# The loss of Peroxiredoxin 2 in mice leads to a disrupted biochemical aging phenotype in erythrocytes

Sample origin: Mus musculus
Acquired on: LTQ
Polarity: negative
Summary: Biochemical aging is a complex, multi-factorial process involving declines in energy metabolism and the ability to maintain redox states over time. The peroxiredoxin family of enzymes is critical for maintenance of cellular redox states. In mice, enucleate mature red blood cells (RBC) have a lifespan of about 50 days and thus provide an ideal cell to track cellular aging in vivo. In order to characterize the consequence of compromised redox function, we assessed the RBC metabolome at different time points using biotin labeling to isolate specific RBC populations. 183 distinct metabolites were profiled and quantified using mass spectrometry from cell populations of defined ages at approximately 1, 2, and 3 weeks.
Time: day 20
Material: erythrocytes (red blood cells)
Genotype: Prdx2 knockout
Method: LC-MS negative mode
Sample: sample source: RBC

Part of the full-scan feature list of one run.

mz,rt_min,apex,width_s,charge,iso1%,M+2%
351.1,0.11,9.9e2,10,-,-,-
267.0,0.11,9.9e2,5,-,-,-
372.7,0.13,1.4e3,8,-,-,-
268.5,0.16,9.6e2,3,-,-,-
328.7,0.16,9.5e2,7,-,-,-
244.1,0.17,1.0e3,10,-,-,-
338.4,0.20,9.8e2,3,-,-,-
329.1,0.21,1.0e3,8,-,-,-
120.4,0.22,4.3e3,5,-,-,-
316.7,0.27,1.9e3,19,-,-,-
268.4,0.30,1.0e3,4,-,-,-
244.4,0.32,1.2e3,6,-,-,-
286.5,0.33,9.7e2,13,-,-,-
120.4,0.36,4.2e3,7,-,-,-
224.0,0.40,1.1e3,4,-,-,-
266.3,0.40,1.2e3,4,-,-,-
259.0,0.40,1.1e3,7,-,-,-
222.2,0.43,1.7e3,3,-,-,-
285.3,0.43,1.0e3,13,-,-,-
248.9,0.48,9.7e2,6,-,-,-
117.1,0.49,9.0e3,9,-,-,-
178.1,0.49,2.0e3,18,-,-,-
120.4,0.50,3.2e3,2,-,-,-
351.2,0.51,1.3e3,5,-,-,-
300.9,0.51,1.0e3,3,-,-,-
342.8,0.54,1.5e3,3,-,-,-
552.8,0.54,1.0e3,3,-,-,-
364.2,0.54,2.0e3,4,-,-,-
324.9,0.55,1.9e3,4,-,-,-
273.9,0.55,1.1e3,3,-,-,-
870.3,0.55,1.0e3,2,-,-,-
369.0,0.56,4.7e3,3,-,-,-
796.4,0.56,2.0e3,3,-,-,-
474.1,0.56,1.5e3,2,-,-,-
678.8,0.56,1.2e3,3,1,26,-
805.2,0.56,1.1e3,3,-,-,-
574.0,0.56,1.0e3,4,-,-,-
154.1,0.56,2.6e3,5,-,-,-
191.0,0.57,1.2e4,2,-,-,-
353.0,0.57,1.2e4,3,-,-,-
291.0,0.57,9.9e3,2,-,-,-
432.8,0.57,8.6e3,2,-,-,-
334.8,0.57,3.8e3,3,-,-,-
309.0,0.57,3.3e3,3,-,-,-
538.5,0.57,2.7e3,1,-,-,-
556.7,0.57,2.3e3,3,-,-,-
272.1,0.57,1.8e3,4,-,-,-
666.3,0.57,1.2e3,1,-,-,-
396.9,0.57,1.1e3,3,-,-,-
482.9,0.57,1.1e3,2,-,-,-
400.9,0.57,1.1e3,4,-,-,-
522.0,0.58,9.3e3,3,-,-,-
275.0,0.58,5.9e3,3,-,-,-
316.2,0.58,1.3e3,4,-,-,-
311.2,0.58,1.0e3,5,-,-,-
422.0,0.59,1.2e3,3,-,-,-
206.2,0.59,1.2e3,2,-,-,-
434.7,0.59,5.4e3,2,-,-,-
452.7,0.59,4.8e3,3,-,-,-
665.2,0.59,2.3e3,4,-,-,-
548.5,0.59,2.1e3,2,-,-,-
550.6,0.59,2.0e3,3,-,-,-
336.9,0.59,2.0e3,2,-,-,-
372.9,0.59,1.9e3,3,-,-,-
579.0,0.59,1.6e3,4,-,-,-
378.5,0.59,1.5e3,3,-,-,-
762.6,0.59,1.4e3,3,-,-,-
424.6,0.60,1.2e4,3,-,-,-
106.3,0.60,8.4e3,3,-,-,-
451.8,0.60,7.8e3,3,-,-,-
436.8,0.60,7.7e3,2,-,-,-
478.7,0.60,7.5e3,2,-,-,-
576.5,0.60,6.8e3,1,-,-,-
558.4,0.60,4.7e3,2,-,-,-
522.9,0.60,4.1e3,2,1,47,-
620.7,0.60,4.0e3,2,-,-,-
632.5,0.60,3.8e3,3,-,-,-
356.3,0.60,3.6e3,2,-,-,-
373.1,0.60,3.6e3,4,-,-,-
120.3,0.60,3.0e3,3,-,-,-
549.7,0.60,2.9e3,2,-,-,-
376.9,0.60,2.7e3,2,-,-,-
366.0,0.60,2.5e3,3,-,-,-
247.0,0.60,2.4e3,4,1,24,-
526.1,0.60,2.3e3,1,-,-,-
470.6,0.60,2.0e3,2,-,-,-
446.9,0.60,1.9e3,3,-,-,-
426.3,0.60,1.9e3,2,-,-,-
303.2,0.60,1.7e3,3,-,-,-
568.6,0.60,1.7e3,2,-,-,-
582.8,0.60,1.6e3,3,1,26,-
630.2,0.60,1.3e3,3,-,-,-
634.6,0.60,1.3e3,3,-,-,-
789.8,0.60,1.3e3,3,-,-,-
756.3,0.60,1.2e3,3,-,-,-
660.1,0.60,1.2e3,2,-,-,-
416.9,0.60,1.1e3,2,-,-,-
411.0,0.60,9.8e2,3,-,-,-
674.3,0.60,9.8e2,2,-,-,-
552.6,0.61,7.5e3,2,-,-,-
480.7,0.61,7.1e3,2,1,19,-
684.1,0.61,5.6e3,2,-,-,-
386.8,0.61,4.9e3,3,-,-,-
534.6,0.61,4.1e3,2,-,-,-
402.9,0.61,3.9e3,3,-,-,-
533.7,0.61,3.4e3,3,-,-,-
650.6,0.61,2.8e3,2,-,-,-
562.6,0.61,2.7e3,2,-,-,-
624.5,0.61,1.6e3,2,-,-,-
630.7,0.61,1.4e3,3,-,-,-
404.3,0.61,1.3e3,5,-,-,-
428.9,0.61,1.2e3,2,-,-,-
656.4,0.61,1.2e3,2,-,-,-
526.6,0.61,1.2e3,3,-,-,-
718.3,0.61,1.1e3,2,-,-,-
498.7,0.61,1.0e3,4,-,-,-
269.1,0.62,1.1e4,3,1,13,13
366.8,0.62,8.2e3,3,-,-,-
333.9,0.62,7.8e3,3,-,-,-
305.0,0.62,7.3e3,2,-,-,-
585.8,0.62,5.7e3,3,-,-,-
114.3,0.62,5.6e3,2,-,-,-
484.7,0.62,4.5e3,3,-,-,-
529.9,0.62,3.9e3,3,-,-,-
490.5,0.62,3.5e3,2,-,-,-
500.7,0.62,3.0e3,3,-,-,-
328.5,0.62,2.3e3,3,-,-,-
496.7,0.62,1.7e3,3,-,-,-
692.6,0.62,1.5e3,2,-,-,-
443.1,0.62,1.4e3,4,-,-,-
549.1,0.62,1.3e3,3,-,-,-
536.7,0.62,1.3e3,3,-,-,-
288.2,0.62,1.3e3,4,-,-,-
322.8,0.62,1.2e3,5,-,-,-
725.6,0.62,1.2e3,2,-,-,-
502.6,0.62,1.0e3,3,-,-,-
701.5,0.62,5.2e3,2,-,-,-
454.1,0.62,4.9e3,3,-,-,-
431.9,0.62,3.2e3,3,-,-,-
627.6,0.62,2.1e3,2,-,-,-
799.5,0.62,1.6e3,3,-,-,-
637.6,0.62,1.6e3,3,-,-,-
660.5,0.62,9.7e2,2,-,-,-
499.8,0.62,9.7e2,4,-,-,-
402.2,0.63,3.3e3,2,-,-,-
760.6,0.63,3.3e3,1,-,-,-
210.1,0.63,1.6e3,3,-,-,-
274.0,0.63,1.3e3,3,-,-,-
748.0,0.63,1.3e3,3,-,-,-
399.0,0.63,1.1e3,4,-,-,-
806.6,0.64,1.1e4,2,1,26,-
160.1,0.64,1.1e4,3,-,-,-
244.1,0.64,7.1e3,2,-,-,-
291.2,0.64,5.8e3,3,-,-,-
445.1,0.64,1.8e3,3,-,-,-
780.8,0.64,1.6e3,3,-,-,-
388.0,0.64,1.1e3,2,-,-,-
341.7,0.64,1.0e4,2,-,-,-
100.1,0.64,9.1e3,3,-,-,-
148.1,0.64,7.7e3,3,-,-,-
250.1,0.64,5.7e3,2,-,-,-
487.1,0.64,4.5e3,1,-,-,-
220.4,0.64,3.9e3,3,-,-,-
388.9,0.64,2.8e3,2,-,-,-
290.2,0.64,2.2e3,4,-,-,-
403.9,0.64,1.2e3,2,-,-,-
315.0,0.64,1.2e3,2,-,-,-
310.1,0.64,9.3e2,2,-,-,-
511.3,0.65,9.0e3,2,-,-,-
299.5,0.65,8.2e3,2,-,-,-
131.2,0.65,7.3e3,14,-,-,-
405.1,0.65,5.6e3,1,-,-,-
365.5,0.65,3.2e3,3,-,-,-
324.2,0.65,2.7e3,2,-,-,-
298.3,0.65,2.3e3,3,-,-,-
234.0,0.65,2.0e3,3,-,-,-
330.1,0.66,1.1e4,2,-,-,-
248.7,0.66,9.8e3,2,-,-,-
140.4,0.66,9.7e3,2,-,-,-
521.0,0.66,7.2e3,1,-,-,-
321.2,0.66,2.5e3,2,-,-,-
226.0,0.66,1.7e3,1,-,-,-
209.0,0.67,1.1e4,1,-,-,-
211.0,0.67,9.4e3,3,-,-,-
522.2,0.67,9.0e3,3,-,-,-
181.0,0.67,8.6e3,3,-,-,-
544.5,0.68,1.2e4,3,-,-,-
523.3,0.68,1.2e4,2,-,-,-
308.9,0.68,1.1e4,6,-,-,-
665.4,0.68,1.1e4,1,-,-,-
358.6,0.68,1.1e4,2,-,-,-
243.0,0.68,9.8e3,4,-,-,-
227.0,0.68,9.7e3,6,-,-,-
690.2,0.68,8.6e3,3,-,-,-
670.3,0.68,8.2e3,3,-,-,-
697.4,0.68,7.6e3,2,-,-,-
314.7,0.68,7.1e3,3,-,-,-
339.9,0.68,6.0e3,5,-,-,-
374.7,0.68,5.3e3,1,-,-,-
706.5,0.69,1.2e4,2,-,-,-
